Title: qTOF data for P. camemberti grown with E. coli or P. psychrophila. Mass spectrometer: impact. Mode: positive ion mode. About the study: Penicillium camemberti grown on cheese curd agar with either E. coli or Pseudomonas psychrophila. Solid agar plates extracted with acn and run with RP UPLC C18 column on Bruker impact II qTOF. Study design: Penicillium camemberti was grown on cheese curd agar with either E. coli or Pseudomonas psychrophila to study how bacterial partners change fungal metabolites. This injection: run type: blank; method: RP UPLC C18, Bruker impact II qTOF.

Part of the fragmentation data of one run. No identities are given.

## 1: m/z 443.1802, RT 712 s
77.036(22.8),79.056(28.0),80.056(21.8)
80.948(22.3),83.046(100.0),99.044(52.8)
117.070(21.8),129.053(44.0),147.118(43.0)
163.996(19.7),164.919(34.2),175.016(37.8)
320.220(23.8),364.759(19.7)

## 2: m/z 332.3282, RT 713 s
68.979(9.0),79.054(18.1),81.071(6.9)
91.054(100.0),92.058(9.0),112.989(12.2)
130.063(8.0),130.885(9.3),140.915(7.4)
159.080(9.0),160.051(8.0),163.933(10.1)
173.085(8.5),313.122(9.3)

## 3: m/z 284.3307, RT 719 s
82.943(8.1),85.100(12.7),101.059(13.0)
107.966(12.1),113.101(9.2),121.102(8.1)
166.984(21.3),176.092(11.9),216.922(9.2)
218.920(12.1),227.198(8.8),265.251(13.0)
269.214(9.9),284.328(100.0)

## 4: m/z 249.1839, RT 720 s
107.070(18.6),107.967(33.2),115.111(10.0)
124.087(31.0),133.964(14.6),147.129(7.9)
148.086(8.4),156.138(9.3),164.919(12.2)
191.924(12.9),192.855(11.0),203.035(12.2)
226.955(11.0),249.183(100.0)

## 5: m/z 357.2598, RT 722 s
83.091(4.0),107.967(3.6),162.005(4.5)
171.132(3.6),288.924(3.8),299.160(17.7)
299.181(3.2),300.165(3.1),311.930(3.1)
315.927(6.2),317.834(3.0),324.700(3.8)
355.280(12.0),357.258(100.0)

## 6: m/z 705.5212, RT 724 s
334.154(1.3),409.339(1.2),551.569(1.4)
559.680(1.2),563.500(26.6),564.501(11.2)
565.503(3.0),612.160(1.8),617.765(1.2)
661.895(1.2),672.664(2.2),679.985(1.6)
694.591(1.2),705.521(100.0)

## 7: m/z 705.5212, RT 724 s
71.085(22.3),81.069(28.3),83.085(19.1)
85.100(16.2),95.084(55.1),97.101(20.3)
109.101(15.2),121.100(14.3),123.115(12.3)
135.117(14.1),239.235(19.5),294.279(23.3)
563.501(100.0),564.504(51.8)

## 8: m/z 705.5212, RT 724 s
67.054(37.6),69.069(47.9),71.084(31.5)
81.069(64.6),83.084(47.3),85.100(35.0)
93.069(28.2),95.085(100.0),97.100(37.5)
107.085(26.9),109.100(37.1),121.101(29.3)
135.115(31.7),294.277(34.4)

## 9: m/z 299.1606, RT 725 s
86.076(3.3),168.976(3.0),169.129(2.5)
212.033(2.6),214.958(4.1),247.955(2.4)
257.245(4.5),281.247(7.8),282.278(5.4)
283.059(3.1),283.261(4.1),297.200(4.7)
297.240(4.5),299.160(100.0)

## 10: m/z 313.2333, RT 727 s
135.044(10.6),162.095(2.1),183.105(2.2)
226.948(2.8),230.139(2.9),231.151(2.2)
271.884(2.4),288.036(2.7),290.182(2.8)
295.203(2.8),311.160(9.4),311.188(2.2)
311.211(3.3),313.234(100.0)

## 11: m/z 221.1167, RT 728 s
119.048(3.3),160.984(9.6),161.096(16.4)
164.918(3.1),165.054(6.6),177.056(3.5)
178.121(7.4),179.104(10.6),192.110(4.6)
203.104(11.1),204.114(3.6),219.111(8.4)
219.129(3.3),221.116(100.0)

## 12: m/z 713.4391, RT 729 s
272.179(1.1),313.243(1.0),438.002(1.2)
456.079(1.3),672.806(1.1),709.497(2.3)
709.632(1.4),710.252(1.4),710.445(1.2)
710.502(3.3),711.072(1.1),711.561(2.0)
711.890(1.7),713.442(100.0)

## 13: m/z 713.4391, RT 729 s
73.028(3.0),95.084(3.1),107.968(1.5)
128.954(1.6),135.115(1.5),137.132(1.7)
152.147(1.8),233.184(2.2),234.189(1.7)
278.863(1.6),397.470(1.4),398.224(2.0)
575.496(4.5),713.441(100.0)

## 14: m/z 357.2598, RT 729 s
83.020(13.4),107.967(4.3),267.267(7.4)
288.895(4.6),288.924(6.0),299.160(51.0)
299.253(4.9),300.162(12.0),301.146(4.9)
317.163(4.6),341.296(9.0),355.228(13.0)
355.287(11.6),357.259(100.0)

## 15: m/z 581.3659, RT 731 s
87.043(16.0),90.975(12.5),112.048(15.7)
142.058(14.1),155.064(17.3),156.074(18.9)
171.061(13.0),200.101(37.2),244.127(13.8)
259.115(13.0),287.143(14.4),347.170(19.2)
510.279(20.5),581.366(100.0)

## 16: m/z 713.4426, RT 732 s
229.142(6.4),420.282(6.7),527.356(8.9)
579.868(8.9),635.415(6.2),679.902(5.8)
693.620(6.9),694.242(5.8),708.726(5.8)
709.527(5.6),710.574(9.3),711.430(7.6)
711.494(6.7),713.443(100.0)

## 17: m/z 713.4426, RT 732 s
90.974(5.5),107.964(5.9),111.114(5.5)
115.085(6.7),144.088(7.0),149.132(5.5)
164.918(7.1),174.037(8.2),198.969(7.0)
226.950(6.8),269.868(6.8),411.274(6.4)
575.500(10.1),713.441(100.0)

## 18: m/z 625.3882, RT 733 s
252.158(0.5),338.211(0.9),434.145(0.6)
559.754(0.6),563.849(0.6),565.794(0.6)
568.817(0.5),591.846(0.6),605.038(0.5)
622.446(0.9),622.883(0.5),622.956(0.6)
623.445(0.8),625.388(100.0)

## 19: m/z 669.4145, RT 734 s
99.080(8.7),117.090(3.4),157.122(13.9)
215.166(4.6),250.176(3.4),291.213(5.2)
407.295(4.8),413.261(5.4),523.375(3.5)
575.493(3.7),606.734(3.5),625.948(3.7)
666.461(6.2),669.414(100.0)

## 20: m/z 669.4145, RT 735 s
82.943(5.2),89.058(16.0),99.084(8.3)
146.095(5.3),243.115(6.7),270.239(16.0)
270.262(6.1),271.174(5.6),271.243(9.3)
287.133(5.4),314.889(5.6),331.170(7.6)
419.215(5.7),669.414(100.0)

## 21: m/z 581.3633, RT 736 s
111.041(7.0),112.049(6.7),142.058(18.3)
155.067(20.3),171.063(7.9),186.086(12.1)
199.091(8.5),200.100(8.6),214.116(7.2)
243.117(11.7),331.169(8.1),347.165(7.0)
509.269(7.3),581.363(100.0)

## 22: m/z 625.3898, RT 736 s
233.172(1.5),250.179(1.5),299.217(1.2)
402.446(1.4),523.475(1.3),551.640(1.8)
561.764(1.2),586.048(1.3),598.956(1.4)
602.253(1.2),622.180(1.4),622.445(2.2)
623.440(2.3),625.389(100.0)

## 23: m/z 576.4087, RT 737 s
215.051(1.7),335.883(2.3),366.187(1.9)
379.243(1.8),384.159(2.6),396.897(2.2)
413.272(1.8),505.855(2.1),537.761(2.5)
559.378(3.6),568.069(2.6),571.166(2.0)
574.486(1.8),576.407(100.0)

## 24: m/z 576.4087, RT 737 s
87.043(37.6),89.060(91.9),121.063(100.0)
123.078(15.1),133.085(45.7),149.095(12.6)
165.090(22.9),177.127(17.2),233.189(80.1)
234.189(20.7),277.213(32.0),292.918(15.3)
293.030(14.2),310.910(13.4)

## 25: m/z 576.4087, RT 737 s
89.059(100.0),107.974(18.1),111.041(26.8)
118.077(17.3),121.044(29.6),121.063(23.0)
122.064(19.3),147.080(31.7),171.061(30.0)
199.092(21.4),219.098(17.7),233.188(39.1)
243.130(21.4),248.159(17.3)

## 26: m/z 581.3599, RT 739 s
161.042(2.0),171.125(2.6),294.236(2.4)
325.304(2.0),356.973(2.4),367.894(1.9)
502.070(1.9),512.105(2.8),520.433(2.1)
540.701(1.9),569.475(2.1),578.126(2.1)
579.728(2.8),581.363(100.0)

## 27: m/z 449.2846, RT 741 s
83.009(4.9),95.046(4.7),111.041(14.2)
112.049(11.3),125.056(5.9),127.035(15.1)
156.075(7.8),171.071(4.1),186.084(6.8)
199.091(6.2),215.086(8.0),337.160(17.2)
377.193(8.4),449.285(100.0)

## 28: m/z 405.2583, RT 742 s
69.069(19.9),76.023(13.4),95.084(13.0)
96.054(12.3),112.048(43.8),164.930(14.9)
169.096(14.9),243.123(13.8),273.995(15.6)
293.131(46.7),294.135(15.6),323.226(13.4)
359.239(19.2),405.258(100.0)

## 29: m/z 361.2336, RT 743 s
107.964(1.2),163.072(3.4),164.077(0.8)
226.951(1.3),236.268(0.8),265.022(0.6)
276.939(0.7),299.156(0.8),300.202(0.6)
343.169(0.8),359.199(0.6),359.239(1.1)
359.371(1.5),361.232(100.0)

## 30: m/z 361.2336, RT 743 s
73.065(32.2),77.046(24.7),88.022(34.9)
97.990(27.4),101.948(30.1),105.032(100.0)
106.033(20.5),107.083(24.0),107.965(21.9)
127.007(30.1),183.955(21.2),188.876(25.3)
217.126(21.2),223.060(23.3)

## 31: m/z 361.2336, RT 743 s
79.052(41.5),80.946(19.0),82.979(17.7)
84.957(24.5),105.032(100.0),106.034(37.4)
146.858(21.8),171.080(19.7),184.868(27.9)
184.888(23.8),187.144(29.2),197.107(19.0)
200.925(17.7),241.075(21.1)

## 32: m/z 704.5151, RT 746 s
69.069(9.0),71.085(10.9),81.069(14.0)
83.085(13.0),85.100(10.2),95.085(22.9)
97.100(15.6),109.101(22.4),121.100(9.8)
123.117(9.2),239.236(18.5),294.277(14.4)
563.500(100.0),564.504(34.8)

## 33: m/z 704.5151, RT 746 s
67.054(41.3),69.069(51.3),71.084(78.7)
81.069(87.6),83.085(90.0),85.100(59.5)
93.069(37.4),95.085(100.0),97.100(70.8)
107.085(35.9),109.100(71.8),121.100(32.8)
135.115(60.5),294.276(52.5)

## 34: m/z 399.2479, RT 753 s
101.096(2.0),199.072(5.2),225.085(0.8)
299.160(27.7),300.162(4.0),334.883(0.6)
384.307(0.6),397.316(0.7),399.247(100.0)

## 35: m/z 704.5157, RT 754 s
67.053(50.4),69.069(40.6),71.085(42.1)
81.069(34.2),83.085(53.8),85.100(66.5)
93.070(33.3),95.085(100.0),97.100(37.3)
107.085(23.6),109.100(52.5),121.100(27.5)
135.116(33.0),294.278(42.1)

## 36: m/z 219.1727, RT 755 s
82.944(6.9),97.025(9.0),160.986(6.5)
161.094(6.0),161.979(5.9),171.993(8.1)
178.965(5.2),179.003(5.0),194.966(5.9)
195.964(6.5),197.960(5.6),201.965(9.6)
204.143(5.7),219.173(100.0)

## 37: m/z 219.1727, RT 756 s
71.952(33.9),77.038(30.3),78.045(18.8)
79.054(19.4),89.036(20.0),91.053(100.0)
93.054(27.3),101.949(50.9),106.074(20.6)
116.047(19.4),117.067(31.5),118.920(22.4)
120.043(20.0),156.091(25.5)

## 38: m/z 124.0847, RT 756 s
72.937(7.1),74.935(2.9),81.943(2.5)
83.973(2.4),84.049(2.3),84.936(1.8)
84.958(14.2),95.048(2.9),106.030(1.9)
107.059(3.0),110.945(2.3),113.963(4.7)
116.969(5.6),124.086(100.0)

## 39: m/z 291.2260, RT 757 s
80.946(3.1),107.966(4.5),129.985(4.7)
161.057(3.5),167.103(4.6),178.081(3.2)
186.096(3.1),209.114(3.2),221.114(7.1)
236.162(3.9),266.877(3.1),289.128(3.5)
289.211(11.4),291.228(100.0)

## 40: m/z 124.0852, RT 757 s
72.936(4.3),78.031(4.5),82.013(2.2)
82.065(3.7),84.043(2.4),84.959(10.9)
95.935(2.0),97.931(5.8),97.952(2.3)
102.978(3.0),106.024(2.6),107.060(5.1)
107.086(4.2),124.086(100.0)

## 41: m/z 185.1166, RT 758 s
80.947(24.0),97.102(26.9),101.948(100.0)
111.121(22.8),119.965(44.9),127.985(30.5)
141.955(21.6),142.975(84.4),143.960(85.6)
143.995(51.5),145.952(24.0),146.964(23.4)
160.986(25.1),161.982(24.6)

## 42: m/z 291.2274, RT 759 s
95.084(1.8),107.967(4.6),157.081(1.6)
186.126(2.0),214.913(1.6),220.930(2.4)
221.118(5.7),240.184(1.6),245.066(2.3)
251.042(2.3),251.932(1.9),266.908(1.7)
277.174(3.1),291.228(100.0)

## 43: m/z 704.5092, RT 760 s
312.144(0.5),331.234(0.8),349.257(0.5)
351.218(0.5),430.914(0.6),563.500(9.4)
563.547(1.1),564.506(2.5),564.599(0.5)
565.499(1.0),600.829(0.5),646.723(0.6)
702.761(0.6),704.519(100.0)

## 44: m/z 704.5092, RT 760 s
69.069(18.1),71.084(12.3),81.069(25.5)
83.085(15.0),85.101(10.3),95.084(25.4)
97.100(14.0),109.100(14.8),135.116(12.3)
137.132(10.1),239.237(17.1),325.272(14.1)
563.501(100.0),564.505(31.1)

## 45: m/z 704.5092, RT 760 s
67.053(45.6),69.070(50.9),71.085(39.6)
81.069(77.5),83.084(82.6),85.101(50.9)
93.068(27.2),95.085(100.0),97.100(35.4)
107.085(24.4),109.100(47.4),282.279(28.3)
294.276(57.3),313.272(30.5)

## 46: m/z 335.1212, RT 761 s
73.064(4.3),107.966(6.2),168.048(4.7)
221.113(7.7),249.073(3.4),252.898(3.6)
271.162(3.9),277.922(3.6),279.149(3.6)
295.185(4.4),302.927(3.6),333.176(4.4)
333.330(3.6),335.121(100.0)

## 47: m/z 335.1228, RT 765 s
95.091(6.6),179.100(5.6),247.896(7.0)
250.172(7.9),250.909(5.6),267.873(5.2)
268.961(6.3),277.220(5.0),294.868(5.8)
316.126(5.5),331.211(10.6),333.166(5.1)
333.199(8.9),335.123(100.0)

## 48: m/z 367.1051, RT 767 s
107.967(24.4),141.954(10.1),145.044(16.9)
170.977(16.6),225.111(11.5),243.936(13.8)
309.111(9.6),325.052(11.2),327.123(9.6)
350.269(11.2),365.133(100.0),365.188(24.4)
365.266(11.2),367.105(96.3)

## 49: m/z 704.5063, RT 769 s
386.987(6.8),424.271(5.0),443.796(4.9)
514.921(4.6),556.333(4.9),563.500(100.0)
564.503(28.0),565.502(14.9),612.717(5.6)
657.791(4.7),665.001(5.1),701.499(8.2)
702.480(5.0),702.695(4.7)

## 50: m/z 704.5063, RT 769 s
69.069(19.3),81.069(19.1),83.085(21.6)
85.100(15.0),95.085(40.6),97.101(14.7)
109.101(16.7),121.100(15.2),135.116(14.4)
149.131(14.0),239.237(19.4),294.277(17.4)
563.499(100.0),564.504(33.2)

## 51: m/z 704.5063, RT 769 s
67.054(38.0),69.069(75.0),71.084(80.2)
81.069(45.1),83.084(77.9),85.100(50.5)
93.069(27.4),95.084(100.0),97.101(26.9)
107.084(29.8),109.100(46.5),121.100(26.4)
294.277(61.5),313.271(26.3)

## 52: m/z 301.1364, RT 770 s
107.970(2.1),115.037(2.9),131.075(2.0)
145.100(2.2),207.133(1.8),214.964(2.0)
239.160(1.8),240.932(1.9),281.245(2.1)
299.116(1.8),299.160(33.3),299.209(2.0)
299.260(9.5),301.140(100.0)

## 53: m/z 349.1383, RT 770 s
183.952(3.8),195.118(7.0),209.133(3.1)
216.935(3.1),230.153(3.6),276.114(3.1)
282.927(4.5),288.123(3.1),311.201(3.4)
329.920(3.4),347.124(3.4),347.181(3.5)
347.255(8.9),349.138(100.0)

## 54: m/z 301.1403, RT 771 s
161.017(1.3),223.167(1.2),240.293(1.2)
243.004(1.2),245.076(3.3),259.980(1.2)
265.896(1.2),276.971(1.7),282.945(1.5)
286.190(1.2),299.133(1.9),299.161(24.3)
299.257(5.5),301.139(100.0)

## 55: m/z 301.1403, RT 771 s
76.926(15.9),78.033(16.3),90.039(15.9)
94.054(16.3),108.002(16.7),121.012(18.4)
122.002(17.2),130.040(38.9),165.977(100.0)
166.983(49.0),205.854(16.7),211.076(20.5)
212.077(22.6),225.046(16.7)

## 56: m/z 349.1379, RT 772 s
107.964(5.6),179.991(2.1),288.152(2.3)
291.065(1.9),303.174(2.0),315.186(1.7)
328.915(1.7),329.055(1.9),346.882(1.9)
347.071(1.8),347.140(2.4),347.196(2.4)
347.255(2.1),349.140(100.0)

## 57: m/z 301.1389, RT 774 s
67.053(25.3),91.053(32.6),101.951(18.5)
103.040(21.4),108.004(30.9),122.006(41.0)
123.011(27.0),154.971(18.0),165.977(100.0)
166.985(63.5),168.979(44.9),182.109(27.5)
224.044(19.1),237.087(19.7)

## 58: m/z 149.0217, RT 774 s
65.036(4.2),68.049(3.0),81.068(3.4)
98.962(3.3),107.060(2.7),107.089(3.1)
116.969(4.2),121.028(11.4),124.963(3.4)
130.976(2.6),131.929(2.5),133.037(4.2)
134.068(2.9),149.023(100.0)

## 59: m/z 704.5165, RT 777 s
67.053(46.9),69.070(49.6),71.084(53.7)
79.054(24.3),81.069(68.4),83.085(74.7)
85.100(55.0),95.085(100.0),97.100(37.6)
109.100(67.5),121.100(40.1),282.277(20.9)
294.278(49.3),313.272(23.2)

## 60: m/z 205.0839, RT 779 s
71.086(22.0),83.030(20.0),107.047(26.0)
123.120(20.0),147.090(30.7),149.024(100.0)
151.088(24.7),162.943(44.0),163.123(20.7)
165.118(24.7),166.094(21.3),180.955(31.3)
188.092(21.3),189.055(28.7)

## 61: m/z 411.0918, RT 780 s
83.021(3.4),181.099(3.5),244.089(2.6)
269.159(2.5),301.133(5.0),324.255(2.7)
330.726(4.8),345.265(3.3),348.993(2.6)
351.189(2.4),387.126(2.8),409.176(6.0)
409.326(4.1),411.091(100.0)

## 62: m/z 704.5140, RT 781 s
487.113(0.6),514.085(0.6),523.309(0.8)
524.862(0.7),562.384(0.7),563.502(11.4)
564.505(3.7),616.987(0.9),622.575(0.7)
701.486(0.7),702.485(1.2),702.627(0.8)
702.948(0.7),704.520(100.0)

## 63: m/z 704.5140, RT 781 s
67.053(31.3),69.069(30.2),71.085(45.6)
81.069(57.8),83.085(59.7),85.101(36.5)
93.069(23.4),95.085(100.0),97.101(27.4)
107.085(19.1),109.100(39.7),121.100(24.3)
135.116(22.1),294.277(37.5)

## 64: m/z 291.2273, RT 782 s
137.131(8.2),159.116(6.9),163.098(8.0)
186.156(7.1),186.901(9.5),206.087(6.2)
221.111(9.7),229.137(8.4),261.108(6.7)
264.867(6.5),266.868(7.3),284.916(7.1)
289.144(11.8),291.228(100.0)

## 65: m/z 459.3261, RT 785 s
123.940(18.1),203.033(11.8),222.877(12.1)
307.260(12.7),355.062(15.1),397.012(15.7)
397.778(11.8),399.033(15.1),429.168(19.0)
431.689(11.5),440.050(11.8),440.184(12.7)
440.914(12.4),459.327(100.0)

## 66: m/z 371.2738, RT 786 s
70.064(21.5),70.956(20.3),97.986(22.8)
98.974(38.0),105.068(48.7),118.919(38.0)
136.929(100.0),142.978(16.5),145.970(19.0)
154.939(19.6),174.945(16.5),197.044(19.6)
213.111(18.4),236.010(19.6)

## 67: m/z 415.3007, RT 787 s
127.147(7.7),192.939(10.2),244.889(7.9)
245.964(10.0),288.920(9.8),302.144(7.5)
355.304(8.5),376.748(7.5),378.173(9.2)
391.184(7.9),413.189(11.7),413.264(100.0)
413.376(10.0),415.301(71.7)

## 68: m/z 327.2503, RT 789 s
107.965(12.3),135.042(4.5),207.119(4.9)
211.169(4.4),243.120(4.6),243.940(4.5)
266.252(5.1),267.266(6.8),285.273(10.2)
291.051(5.3),309.228(4.1),325.106(5.8)
325.287(8.4),327.248(100.0)

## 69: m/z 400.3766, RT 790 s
107.966(4.4),221.227(5.4),272.887(6.2)
296.342(4.2),313.908(5.8),315.945(4.6)
339.214(4.4),376.114(4.6),379.136(4.4)
379.244(4.7),383.271(7.4),388.805(4.4)
398.231(8.7),400.375(100.0)

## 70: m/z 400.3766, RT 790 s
73.028(18.9),80.948(20.4),83.085(33.0)
93.068(21.4),97.024(21.9),98.986(21.4)
101.948(31.1),105.069(21.4),107.088(31.1)
141.979(18.4),158.909(18.9),237.124(18.4)
277.069(21.9),311.292(100.0)

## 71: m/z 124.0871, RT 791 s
72.935(7.9),81.070(2.0),83.058(1.9)
84.936(3.3),84.959(13.5),98.062(2.4)
98.960(2.1),99.947(5.8),101.949(2.3)
106.028(1.7),113.962(3.0),115.964(4.3)
116.973(7.1),124.086(100.0)

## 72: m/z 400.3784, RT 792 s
202.115(11.5),250.189(13.6),255.105(10.2)
273.126(13.9),299.158(10.5),334.913(11.1)
360.131(11.1),361.168(10.5),373.217(10.5)
381.245(11.8),386.068(13.0),398.226(14.9)
398.291(12.1),400.374(100.0)

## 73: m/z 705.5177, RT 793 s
395.212(1.4),507.136(1.5),519.338(1.7)
563.501(30.6),564.501(12.3),566.506(1.5)
577.229(1.5),585.555(1.4),607.575(1.5)
624.395(1.8),651.233(1.7),667.764(1.5)
701.808(1.4),705.523(100.0)

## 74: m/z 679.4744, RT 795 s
81.030(59.8),81.068(13.5),97.067(16.0)
99.080(100.0),100.082(27.3),101.096(18.2)
115.075(40.9),117.090(45.8),124.079(18.7)
132.102(13.5),133.084(18.0),157.121(82.0)
175.135(29.8),295.185(14.2)

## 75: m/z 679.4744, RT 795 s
59.048(63.4),69.070(36.1),70.064(41.0)
73.028(47.5),80.947(68.3),81.031(49.2)
87.044(68.8),89.059(100.0),99.080(86.9)
102.067(35.5),107.966(47.5),115.075(66.1)
157.121(63.4),353.225(51.9)

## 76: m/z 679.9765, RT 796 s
99.080(18.7),157.121(27.1),215.164(15.6)
235.158(14.9),264.180(15.5),273.203(21.8)
293.199(12.7),293.702(11.9),322.224(13.9)
676.998(30.8),677.498(19.8),678.006(12.4)
678.460(11.9),679.979(100.0)

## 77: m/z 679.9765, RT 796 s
59.050(12.8),81.030(36.2),87.045(13.1)
89.058(23.9),99.080(63.0),115.074(33.6)
117.090(40.0),124.081(15.0),157.122(100.0)
233.170(10.0),353.231(9.8),371.233(11.2)
409.268(9.3),524.122(10.3)

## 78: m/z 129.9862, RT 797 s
71.085(17.4),71.964(17.9),74.095(11.6)
83.084(14.5),84.078(14.5),84.958(9.2)
86.096(100.0),89.904(19.3),90.905(8.7)
113.962(14.5),120.968(11.1),121.967(21.3)
127.970(10.6),128.064(15.5)

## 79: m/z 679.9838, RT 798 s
73.027(15.6),80.946(13.6),81.030(30.2)
81.072(13.8),89.059(14.9),95.086(12.4)
99.080(100.0),102.067(32.3),115.075(31.5)
117.090(27.4),124.080(15.2),133.086(15.7)
157.122(61.4),429.282(21.7)

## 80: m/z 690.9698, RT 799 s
58.040(5.2),73.030(5.4),80.054(6.5)
80.946(5.9),81.028(5.8),83.084(4.7)
87.042(5.2),89.058(6.1),99.080(8.4)
102.067(7.4),117.089(5.0),124.080(5.7)
371.233(4.6),690.968(100.0)

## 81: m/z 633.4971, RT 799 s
117.090(4.3),175.133(3.4),249.125(2.6)
280.170(4.2),318.243(2.8),417.690(3.1)
435.345(2.6),473.276(3.6),512.307(3.4)
630.450(3.0),630.943(5.5),631.453(3.9)
631.488(9.5),633.502(100.0)

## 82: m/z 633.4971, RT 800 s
58.040(22.7),71.047(57.0),71.083(26.6)
73.027(100.0),80.052(46.4),85.101(54.1)
85.117(23.2),89.057(47.8),91.053(31.9)
93.068(40.6),107.966(78.8),161.028(22.2)
270.238(25.6),315.138(25.1)

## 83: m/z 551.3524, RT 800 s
237.109(3.6),243.942(6.6),249.199(3.5)
311.257(3.7),315.152(4.8),367.218(4.1)
463.827(5.1),480.964(3.6),489.015(4.6)
491.168(3.7),497.112(4.2),514.313(4.0)
549.280(3.8),551.353(100.0)

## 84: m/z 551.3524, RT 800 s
86.004(5.9),118.969(5.5),193.066(5.5)
214.116(7.1),248.939(5.5),264.130(7.2)
270.239(9.2),271.932(5.8),285.239(5.5)
319.078(5.5),414.246(6.3),435.322(5.6)
465.244(11.1),551.352(100.0)

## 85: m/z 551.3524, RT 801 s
80.947(26.5),99.080(30.9),107.967(45.3)
127.036(42.5),154.943(23.2),156.077(20.4)
184.108(21.0),214.117(22.1),224.910(23.8)
237.023(29.8),259.113(22.7),270.224(22.7)
287.147(38.1),551.349(100.0)

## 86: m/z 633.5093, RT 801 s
71.047(38.9),80.052(25.4),81.030(39.4)
95.085(47.7),109.100(35.2),211.203(25.4)
212.205(32.1),228.100(27.5),327.255(28.0)
355.278(100.0),377.265(34.7),383.310(47.7)
523.470(40.9),545.442(33.7)

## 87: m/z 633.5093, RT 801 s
59.048(40.3),69.070(32.1),71.049(44.8)
71.084(29.3),72.043(28.2),73.027(100.0)
80.054(44.8),80.947(36.5),87.043(45.3)
89.058(89.5),99.078(28.7),102.067(44.2)
107.966(68.0),387.228(30.4)

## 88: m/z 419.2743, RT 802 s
107.965(5.7),149.023(5.7),198.987(5.5)
318.201(5.5),346.200(5.5),354.841(6.4)
356.878(7.8),377.997(8.0),384.243(5.5)
416.841(5.4),417.232(6.2),417.253(7.2)
417.350(5.4),419.274(100.0)

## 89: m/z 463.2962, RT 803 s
97.100(19.6),113.094(20.7),119.975(21.8)
128.041(20.1),142.058(29.6),156.076(19.6)
186.088(43.0),221.106(25.7),239.160(21.8)
337.156(28.5),357.169(34.1),365.139(20.1)
377.185(22.4),463.296(100.0)

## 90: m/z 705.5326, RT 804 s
69.069(20.6),71.085(19.9),81.069(21.0)
83.085(21.5),85.100(20.9),95.085(47.9)
109.101(23.8),135.115(16.9),233.226(14.7)
239.236(18.5),294.276(21.4),313.272(16.9)
563.500(100.0),564.503(46.0)

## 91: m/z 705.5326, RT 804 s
67.053(30.7),69.069(46.6),71.085(45.0)
81.069(44.8),83.085(53.4),85.100(31.8)
93.068(18.0),95.084(100.0),97.100(24.2)
107.085(22.4),109.100(41.2),121.100(27.2)
135.116(30.8),294.277(35.6)
